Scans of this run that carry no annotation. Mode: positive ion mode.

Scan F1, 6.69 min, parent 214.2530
strong (>30%): 205.0716 214.2528
medium (5-30%): 99.1049 133.8546 163.0440 205.0612 205.0875 205.1565
weak (<5%): 53.9990 54.9132 55.0410 75.0091 75.0104 112.8471 121.0210 137.0462 141.8624 144.0279 155.9928 182.8103 205.7810

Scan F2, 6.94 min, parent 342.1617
strong (>30%): 229.0779
medium (5-30%): 205.0617 205.0715 284.0701
weak (<5%): 83.9057 84.0785 86.1049 89.9858 96.9057 112.9413 113.9711 205.1560 222.1276 233.2594 258.2717 260.2874 290.1671 318.1073

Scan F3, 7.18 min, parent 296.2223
strong (>30%): 160.0968 205.0712
medium (5-30%): 100.9689 126.9168 204.9868 205.1573 284.0702
weak (<5%): 74.0697 118.0207 123.8539 127.9709 200.9747 209.1721 215.1540 236.9398 249.9805 255.0593 255.9601 261.7455 262.7308 280.7542

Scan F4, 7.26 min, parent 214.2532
strong (>30%): 205.0720 214.2528
medium (5-30%): 204.9868 205.1572
weak (<5%): 62.9289 69.9163 98.0192 98.0212 100.0573 106.0333 114.8575 200.0969

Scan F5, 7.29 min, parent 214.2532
strong (>30%): 214.2528
medium (5-30%): 205.0611 205.0710
weak (<5%): 51.0058 63.9940 98.0113 103.0789 104.0388 104.0412 109.8444 111.9306 130.1159 137.0764 152.1936 190.2167 205.1580 211.0965

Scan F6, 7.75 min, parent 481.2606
strong (>30%): 368.1776
medium (5-30%): 149.0234 205.0533 205.0700 255.0930 279.1588 284.0691
weak (<5%): 124.8692 129.0384 146.9199 178.9160 205.0878 228.9455 252.9928 284.1065 360.1018 365.1165 373.2771 382.3378 445.0341 471.8006 472.4336

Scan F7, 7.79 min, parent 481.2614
strong (>30%): 368.1775
medium (5-30%): 149.0234 204.9869 205.0530 205.0716 205.0910 279.1605 284.0696
weak (<5%): 140.0780 188.2312 205.1562 242.7243 274.2471 353.7552 373.2849 374.0538 395.6952 404.1485 418.4899 421.2163 448.6786 451.0779

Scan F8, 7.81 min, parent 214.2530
strong (>30%): 214.2528
medium (5-30%): 205.0542 205.0664 205.0819
weak (<5%): 54.9902 67.0029 71.0173 80.0776 107.8449 123.9632 131.1451 178.0847 178.9989 205.1391

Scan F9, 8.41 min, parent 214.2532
strong (>30%): 214.2529
medium (5-30%): 205.0583 205.0678
weak (<5%): 52.9458 71.0173 80.9160 98.9403 103.9434 126.8562 129.8584 156.1856 178.8828 188.1317 206.8459

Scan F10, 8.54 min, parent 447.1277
strong (>30%): 205.0658 245.0728
medium (5-30%): 129.1151 149.0234 178.9103 196.8862 203.0618 204.9804 205.0558 219.0574 232.2163 257.9275 284.0699 329.6558 374.1108 404.2204
weak (<5%): 202.8626

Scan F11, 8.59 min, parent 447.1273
strong (>30%): 245.0727
medium (5-30%): 149.0239 201.0461 203.0625 204.9774 205.0385 205.0623 205.0722 205.0823 205.1484 219.0573 279.1591 284.0692 335.0352 418.5004
weak (<5%): 132.1012 181.0257 205.7740 219.2652 245.2422 318.2992 421.7001

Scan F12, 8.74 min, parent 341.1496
strong (>30%): 122.0965 201.0463 205.0565 219.0569 262.0989 341.1491
medium (5-30%): 123.1000 202.0499 220.0600 227.0618 228.0655 244.0883 245.0724 263.1025 271.0880 284.0692 322.1353 323.1384
weak (<5%): 126.9603 178.8356 196.7654 274.8392

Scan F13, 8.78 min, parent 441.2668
strong (>30%): 340.1461
medium (5-30%): 149.0232 205.0518 205.0611 205.0765 284.0695 302.3680
weak (<5%): 205.0363 205.1464 215.2012 216.8162 223.0964 232.7508 258.8028 270.1253 283.1046 284.9414 305.3773 330.4037 338.0325 338.7724 383.7418

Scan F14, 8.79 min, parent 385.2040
strong (>30%): 205.0631 340.1462
medium (5-30%): 105.9827 111.0204 113.8430 149.0237 149.8473 176.0030 188.0256 205.0454 205.0796 207.7573 258.1166 264.9808 272.9677 284.0697 287.0872 288.1482 341.1490 360.2185 377.1816 380.3911

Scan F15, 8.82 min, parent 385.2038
strong (>30%): 205.0623 340.1461
medium (5-30%): 96.0684 113.0556 133.8937 149.0239 156.1868 157.8291 174.1482 205.0800 209.9578 212.8952 222.1733 227.8128 228.1373 228.9071 249.8622 266.2445 279.1587 284.0698 341.1501 365.6505

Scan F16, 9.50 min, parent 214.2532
strong (>30%): 205.0641 214.2529
medium (5-30%): 104.1129 153.1810 168.1363 184.9081 204.9784 205.0550 205.0746 205.1495
weak (<5%): 84.0362 174.0993 179.8819 188.9952 210.8565

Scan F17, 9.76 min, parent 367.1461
strong (>30%): 203.0620
medium (5-30%): 205.0635 284.0695
weak (<5%): 112.1322 138.0590 154.9812 185.0512 204.9769 205.1488 209.0315 217.1106 240.0729 259.9592 314.6982

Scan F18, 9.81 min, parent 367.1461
strong (>30%): 203.0622 204.0652 205.0657
medium (5-30%): 99.0263 105.0487 114.0087 152.8270 164.9675 171.9600 173.1662 179.9122 180.2200 205.0603 205.0870 207.2000 213.9106 237.2640 249.8934 271.0757 284.0690 294.6793 335.0327

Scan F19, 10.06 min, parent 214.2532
strong (>30%): 205.0670 214.2529
medium (5-30%): 80.0324 84.8973 104.0785 138.0664 185.0877 204.9809 205.0574
weak (<5%): 102.9150 197.2034

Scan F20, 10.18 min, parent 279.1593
strong (>30%): 149.0233 205.0647
medium (5-30%): 102.0990 120.8591 143.8174 167.0339 181.9687 204.9798 205.0541 205.1498 221.8097 274.2680

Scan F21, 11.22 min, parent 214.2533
strong (>30%): 205.0602 214.2528
medium (5-30%): 150.9695 161.0576 204.9752
weak (<5%): 59.0872 120.8969 126.9437 167.9705 167.9949

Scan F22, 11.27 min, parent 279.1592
strong (>30%): 149.0234 205.0629
medium (5-30%): 65.0701 75.9564 75.9979 76.0678 76.9599 79.1042 149.1926 167.0342 198.9246 204.9781 205.1486 209.9934 221.9226 222.8005 235.9923 252.1183 274.2791

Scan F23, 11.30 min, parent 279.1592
strong (>30%): 149.0233 205.0669
medium (5-30%): 69.0308 71.0169 73.0603 75.9208 94.9651 97.0486 117.9198 141.9610 166.0182 167.0335 194.0528 204.9824 205.0580 205.1516 213.1146 228.7619 249.9007 250.8237 274.2681

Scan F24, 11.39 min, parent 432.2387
strong (>30%): 205.0638 387.1800
medium (5-30%): 109.8690 149.0234 186.0082 205.0420 205.0535 205.0744 205.0823 209.7879 249.8792 249.9611 284.0700 327.3079 360.4330 369.1687 373.2816 376.2146 376.9478 386.1556 402.0844 413.7608

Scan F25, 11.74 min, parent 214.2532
strong (>30%): 205.0633 214.2529
medium (5-30%): 58.9283 67.9693 75.9441 85.9468 86.8901 92.9929 103.0882 106.9550 109.0035 115.0373 145.8603 157.1371 160.0923 172.8246 176.9004 204.9785 205.0541 205.0828 207.2574
weak (<5%): 70.9311

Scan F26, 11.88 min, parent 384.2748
strong (>30%): 205.0600 352.2480
medium (5-30%): 101.0439 108.1230 118.1446 180.0382 187.0970 189.9787 204.9314 205.0408 205.0797 206.0463 276.2817 278.0942 279.1585 284.0683 298.2751 344.7948 381.1938

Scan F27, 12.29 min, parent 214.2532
strong (>30%): 205.0599 214.2529
medium (5-30%): 66.9254 83.9904 92.0317 162.0690 204.9717 205.0781 209.9926
weak (<5%): 51.0685 115.9124

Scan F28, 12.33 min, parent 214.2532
strong (>30%): 205.0619 214.2529
medium (5-30%): 56.0775 113.9267 190.1922 205.0411 205.0460 205.0847
weak (<5%): 50.9789 53.0264 76.9323 113.9215 132.1278 173.9158 180.2130 196.1627 203.0937

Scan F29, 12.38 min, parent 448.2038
strong (>30%): 403.1457
medium (5-30%): 205.0631 284.0697 418.4887
weak (<5%): 122.0357 122.0382 125.8512 125.9772 132.9310 161.0404 205.0743 205.0804 205.8166 250.7279 267.2850 274.2485 303.0291 308.8763 317.3501 354.1680 373.2834

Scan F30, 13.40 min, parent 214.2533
strong (>30%): 205.0626 214.2528
medium (5-30%): 63.0429 68.9719 109.0431 110.9000 111.0183 113.9974 120.9426 135.0243 171.8037 204.9779

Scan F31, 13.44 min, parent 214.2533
strong (>30%): 205.0665 214.2529
medium (5-30%): 69.9448 163.1654 204.9807 205.0496 205.0572 205.0851 205.1509
weak (<5%): 50.9600 59.8969 62.9848 66.9046 71.9689 95.9021 111.9799 113.8707 125.9203 155.8078 175.9537

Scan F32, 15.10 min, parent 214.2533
strong (>30%): 205.0557 214.2530
medium (5-30%): 64.0207 65.9958 68.9478 108.1445 116.8430 148.0217 158.1093 165.9830 178.9240 204.9699

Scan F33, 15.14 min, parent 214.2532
strong (>30%): 205.0576 214.2530
medium (5-30%): 60.0193 146.9435 189.9240 204.9720 205.0413 205.0717
weak (<5%): 79.9851

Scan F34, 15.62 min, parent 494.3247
strong (>30%): 184.0734 205.0555 417.2395
medium (5-30%): 167.1591 183.8990 205.1402 205.2111 234.9760 236.1487 258.7319 279.1573 284.0703 284.6971 335.0259 339.1960 350.9269 472.4382 476.3112 482.5809

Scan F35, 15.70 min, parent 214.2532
strong (>30%): 205.0569 214.2528
medium (5-30%): 56.0662 63.8852 73.0378 111.1361 113.1092 114.9434 129.8290 136.1239 151.1576 157.9136 182.8086 188.9785 197.0843 205.0341 205.0470 205.0694 205.1425

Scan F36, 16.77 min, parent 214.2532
strong (>30%): 205.0575 214.2533
medium (5-30%): 72.9804 73.9388 112.8627 121.8665 125.8480 126.9589 130.9659 145.9064 174.0408 194.8468

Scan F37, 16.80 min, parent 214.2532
strong (>30%): 205.0567 214.2528
medium (5-30%): 91.0079 131.9542 139.9143 165.8495 168.0262 199.9297 205.0458 205.0691 205.0747
weak (<5%): 53.0273 69.0518 114.9340 164.0071

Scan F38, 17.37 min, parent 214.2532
strong (>30%): 205.0601 214.2532
medium (5-30%): 58.9321 59.0034 69.0242 71.9954 99.0027 103.9583 125.8649 143.0432 154.1119 189.9890 204.9744 205.0432 205.1455 208.8344

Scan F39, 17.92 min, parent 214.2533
strong (>30%): 205.0529 214.2529
medium (5-30%): 53.8970 55.0259 62.9061 74.0344 93.0771 102.0512 103.9032 121.8891 131.8553 162.1592 167.9589 203.8762 205.0416 208.0746

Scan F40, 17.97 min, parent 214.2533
strong (>30%): 205.0528 214.2529
medium (5-30%): 50.0350 69.0778 69.0790 71.0174 110.9171 125.8551 137.8501 139.0459 189.8986 196.1962 204.9689 205.0389 205.0710 205.1383

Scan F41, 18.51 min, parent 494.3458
strong (>30%): 407.2774
medium (5-30%): 205.0443 205.0538 284.0706
weak (<5%): 151.0443 151.0488 165.9349 210.7717 228.0307 274.2642 279.1587 308.8506 353.0228 418.5145 431.4703

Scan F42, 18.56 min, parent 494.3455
strong (>30%): 407.2776
medium (5-30%): 149.0233 205.0358 205.0507 284.0699 472.4997
weak (<5%): 133.9407 136.9752 190.0112 192.9286 204.9659 205.0654 217.2457 238.7289 244.2532 249.9113 291.9511 321.1078 360.6527 361.9686 373.3263 489.5256

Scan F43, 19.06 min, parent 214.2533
strong (>30%): 205.0466 214.2531
medium (5-30%): 62.9136 102.1005 107.8657 108.8776 112.1500 113.9084 116.9118 200.9564 204.9619 205.1331 209.9263

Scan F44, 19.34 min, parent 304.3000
strong (>30%): 205.0612 212.2374 304.2999
medium (5-30%): 204.9767 284.0703
weak (<5%): 80.0678 96.9830 144.8431 159.8924 165.1041 172.8740 219.8522 302.3569

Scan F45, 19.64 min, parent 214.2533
strong (>30%): 205.0697 214.2530
medium (5-30%): 77.0233 81.1117 90.0869 98.8925 101.9484 129.9397 146.8346 151.0174 160.8599 184.1648 194.7968 203.9272 205.0598 205.0845 205.1549 206.1767

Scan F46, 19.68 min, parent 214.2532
strong (>30%): 205.0692 214.2530
medium (5-30%): 52.0284 56.0093 58.0560 62.9471 108.9457 116.8557 123.1248 149.9741 158.9762 204.9847 205.1535

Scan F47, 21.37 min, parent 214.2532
strong (>30%): 205.0678 214.2530
medium (5-30%): 52.0668 52.0707 62.0509 71.0169 106.9921 108.9673 145.8797 159.8368 172.7966 203.9357 204.9816 205.1527

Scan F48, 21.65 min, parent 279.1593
strong (>30%): 149.0234 205.0699
medium (5-30%): 132.9034 190.1244 204.9831 205.1554 231.8669 256.9374 274.2619

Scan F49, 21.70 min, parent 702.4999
strong (>30%): 227.2005
medium (5-30%): 204.9831 205.0519 205.0676 205.0829 271.2283 284.0693 359.2779 373.2481 641.4394
weak (<5%): 218.9778 281.1283 302.3288 375.9825 406.2564 484.5718 498.3804 525.4661 527.8508 560.7170 626.2958 686.1276

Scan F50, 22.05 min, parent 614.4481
strong (>30%): 205.0717 227.2008
medium (5-30%): 177.9142 195.9970 204.9869 205.0500 205.0602 205.0837 205.0914 205.1565 246.8445 274.2498 283.1517 284.0691 309.1902 311.9151 362.0577 384.4389 428.9388 444.6640 472.4386 549.9762

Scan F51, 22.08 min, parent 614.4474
strong (>30%): 205.0686 227.2007
medium (5-30%): 205.0503 205.0592 205.0860 251.1328 252.0271 284.0694 288.0785 294.6779 335.7548 418.4627 423.7776 537.5106 542.0773 564.4832 584.1220 608.7958
weak (<5%): 205.8947 262.9980

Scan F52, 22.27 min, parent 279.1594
strong (>30%): 149.0234 205.0652
medium (5-30%): 76.9579 155.8589 167.0338 199.1623 204.9804 259.1387 274.2528
weak (<5%): 67.0036 136.0388 266.0365 277.2213

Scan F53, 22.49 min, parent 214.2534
strong (>30%): 205.0782 214.2531
medium (5-30%): 50.9359 63.0302 77.9633 109.8833 112.1155 116.1245 124.1399 171.7936 184.1530 186.8635 204.9933 205.0568 205.0675 205.0978 205.1623

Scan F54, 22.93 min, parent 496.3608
strong (>30%): 205.0690 409.2920
medium (5-30%): 205.1544 230.7540 230.9016 284.0697 364.2366 393.2966 425.7262 442.9087 448.6720 472.4446 488.7299
weak (<5%): 147.8279 165.1979 198.8945 237.7543 238.7349 294.9156

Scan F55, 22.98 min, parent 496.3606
strong (>30%): 409.2924
medium (5-30%): 205.0592 205.0687 205.0784 284.0692 393.2981
weak (<5%): 150.9676 162.8069 187.2091 225.1651 239.9244 301.8085 356.8302 368.2131 373.4092 377.8576 387.9636 407.1595 407.7878 418.4758 431.4381 481.8238

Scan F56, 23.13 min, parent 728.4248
strong (>30%): 467.3735
medium (5-30%): 204.9847 205.0608 205.0701 205.0806 205.1561 284.0698 288.9692 313.2731 329.6711 373.2753 448.8502 529.7000 539.2857 646.1540 659.8472 707.3459 719.5228
weak (<5%): 309.8161 469.9333 504.2116 708.6704

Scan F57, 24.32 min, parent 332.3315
strong (>30%): 205.0770 240.2687 332.3311
medium (5-30%): 204.9915 205.1630 284.0694
weak (<5%): 108.9159 118.9814 118.9864 125.8523 126.9557 179.9434 187.1665 193.0708 205.0865 227.8509 236.9341 242.9713 274.2503 294.9914 302.3626 311.8116

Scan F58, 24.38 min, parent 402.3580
strong (>30%): 205.0734 283.2632
medium (5-30%): 143.8167 156.0263 163.9798 174.0165 177.1181 204.9866 205.0513 205.0880 205.1584 239.7792 274.2610 276.9122 283.9733 284.0696 329.3461 344.9178

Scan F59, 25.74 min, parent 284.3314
strong (>30%): 205.0738 284.3315
medium (5-30%): 205.1592 215.2498 221.1567 273.1292
weak (<5%): 85.9088 87.9237 92.0283 103.8748 136.0521 164.1258 207.1232 228.8759 239.8126 248.0326 249.2953 256.0651

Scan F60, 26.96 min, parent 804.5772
strong (>30%): 502.3525 520.3631
medium (5-30%): 256.0813 284.0705 335.0194 348.7318 349.0446 418.4833 435.1914 472.4308 543.7151 577.2013 646.0674 730.5495 804.5754
weak (<5%): 758.3687

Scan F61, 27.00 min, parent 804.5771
strong (>30%): 502.3522 520.3630
medium (5-30%): 238.8320 284.0697 373.2760 383.0318 398.3314 418.4846 421.3173 448.6589 461.5063 463.8128 465.0150 537.5203 583.3851 617.0513 627.3005 646.0653 705.6542 804.5777
weak (<5%): 220.1275 238.7410

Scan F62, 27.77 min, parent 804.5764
strong (>30%): 502.3517 520.3622
medium (5-30%): 224.0801 236.1490 249.8834 284.0697 295.8701 373.2858 503.0580 646.0875 731.0759 734.9857 740.6676 747.5486 804.5771

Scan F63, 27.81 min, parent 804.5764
strong (>30%): 502.3531 520.3635
medium (5-30%): 210.1555 215.0896 250.2865 284.0694 319.8586 335.0356 383.8098 418.5054 472.4494 492.4671 531.6092 537.5499 617.0856 645.8896 646.1151 701.8477 715.6717 731.3011 759.4294 804.5764

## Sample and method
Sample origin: Chlorella sorokiniana
Acquired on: LTQ Orbitrap
Study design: Chlorella sorokiniana cultures were extracted with different organic solvents to compare the metabolites recovered. The design compares extraction solvents with two replicate extractions each.
Extract: methanol
Material: culture
Project: Thesis - Chapter 3: Extraction Solvent
